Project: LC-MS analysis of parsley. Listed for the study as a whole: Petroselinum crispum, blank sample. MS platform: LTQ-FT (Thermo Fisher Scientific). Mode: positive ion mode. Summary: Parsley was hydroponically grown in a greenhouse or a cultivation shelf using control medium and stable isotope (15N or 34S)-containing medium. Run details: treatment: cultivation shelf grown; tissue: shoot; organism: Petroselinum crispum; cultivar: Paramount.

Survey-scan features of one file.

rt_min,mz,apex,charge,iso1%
78.90,691.090,4.2e4,-,-
78.90,552.880,3.9e4,-,-
78.97,193.122,4.4e4,-,-
79.00,193.122,7.1e4,-,-
79.00,234.149,5.8e4,1,16
79.03,552.874,4.6e4,-,-
79.06,677.372,7.1e4,1,31
79.06,693.346,5.3e4,1,44
79.09,493.337,6.7e4,1,26
79.09,331.284,4.0e4,1,20
79.63,614.303,3.9e4,-,-
79.66,955.579,8.9e4,1,46
79.66,478.283,6.8e4,1,28
79.72,614.344,4.1e4,-,-
79.83,552.886,4.1e4,-,-
79.91,614.306,4.3e4,-,-
80.03,614.331,5.1e4,-,-
80.11,614.323,5.3e4,-,-
80.11,552.893,4.7e4,-,-
80.11,691.118,4.5e4,-,-
80.13,691.108,4.3e4,-,-
80.26,374.363,4.2e4,1,17
80.37,234.185,1.3e5,1,16
80.68,497.311,1.2e5,1,28
80.68,532.348,1.0e5,1,30
80.68,515.321,7.0e4,1,34
80.68,537.303,5.0e4,1,28
80.68,553.277,4.4e4,1,29
80.71,353.269,5.1e4,1,24
80.96,672.416,8.1e4,1,35
80.99,655.390,1.3e5,1,33
80.99,200.201,4.9e4,1,14
81.43,614.310,4.1e4,-,-
81.49,1039.674,4.1e4,1,56
81.54,520.328,1.4e5,1,29
81.57,614.323,6.6e4,-,-
81.60,832.625,9.7e4,-,-
81.63,614.302,5.3e4,-,-
81.63,552.880,4.6e4,-,-
81.63,691.091,4.5e4,-,-
81.68,691.113,5.4e4,-,-
81.68,327.271,4.6e4,1,28
81.68,552.896,4.4e4,-,-
81.70,614.336,5.3e4,-,-
81.70,691.126,4.6e4,-,-
81.70,552.905,4.4e4,-,-
81.73,833.628,4.8e4,-,-
81.73,691.102,4.5e4,-,-
81.75,552.891,5.7e4,-,-
81.78,614.342,6.2e4,-,-
81.80,327.271,5.9e4,1,25
81.80,204.102,4.9e4,-,-
81.85,614.350,5.4e4,-,-
81.90,651.156,6.0e4,-,-
81.90,691.136,5.2e4,-,-
81.90,341.251,4.6e4,1,23
81.93,552.913,5.6e4,-,-
82.01,517.186,1.0e5,1,35
82.03,633.415,8.0e4,1,43
82.03,614.327,5.6e4,-,-
82.03,552.896,4.8e4,-,-
82.07,599.409,5.8e4,1,45
82.07,614.318,5.3e4,-,-
82.10,491.352,5.4e4,1,36
82.10,614.334,4.6e4,-,-
82.15,482.324,4.8e4,-,-
82.23,614.357,4.6e4,-,-
82.23,552.923,4.1e4,-,-
82.23,246.185,3.9e4,1,18
82.49,251.200,4.8e4,-,-
82.55,271.096,5.5e4,-,-
82.57,552.893,4.8e4,-,-
82.60,614.315,5.1e4,-,-
82.60,456.244,5.0e4,1,14
82.60,552.885,4.4e4,-,-
82.65,471.214,1.5e5,1,26
82.65,450.285,1.4e5,1,28
82.65,614.341,4.9e4,-,-
82.65,691.131,4.3e4,-,-
82.68,903.456,1.5e5,1,50
82.68,919.429,6.1e4,1,59
82.68,887.492,5.5e4,-,-
82.68,552.911,4.1e4,-,-
82.70,251.201,7.5e4,-,-
82.70,858.400,5.4e4,-,-
82.73,859.407,9.5e4,1,57
82.73,882.536,7.6e4,1,57
82.73,798.379,4.2e4,1,58
82.75,835.363,4.7e4,1,57
82.75,393.204,4.5e4,-,-
82.75,745.468,4.4e4,1,55
82.78,552.896,6.6e4,-,-
82.78,691.114,5.6e4,-,-
82.80,767.450,8.9e4,1,51
82.80,614.331,5.8e4,-,-
82.83,395.219,1.2e5,-,-
82.83,371.222,5.0e4,1,28
82.90,952.592,5.8e4,1,60
82.98,552.885,4.5e4,-,-
83.11,522.346,1.1e5,-,-
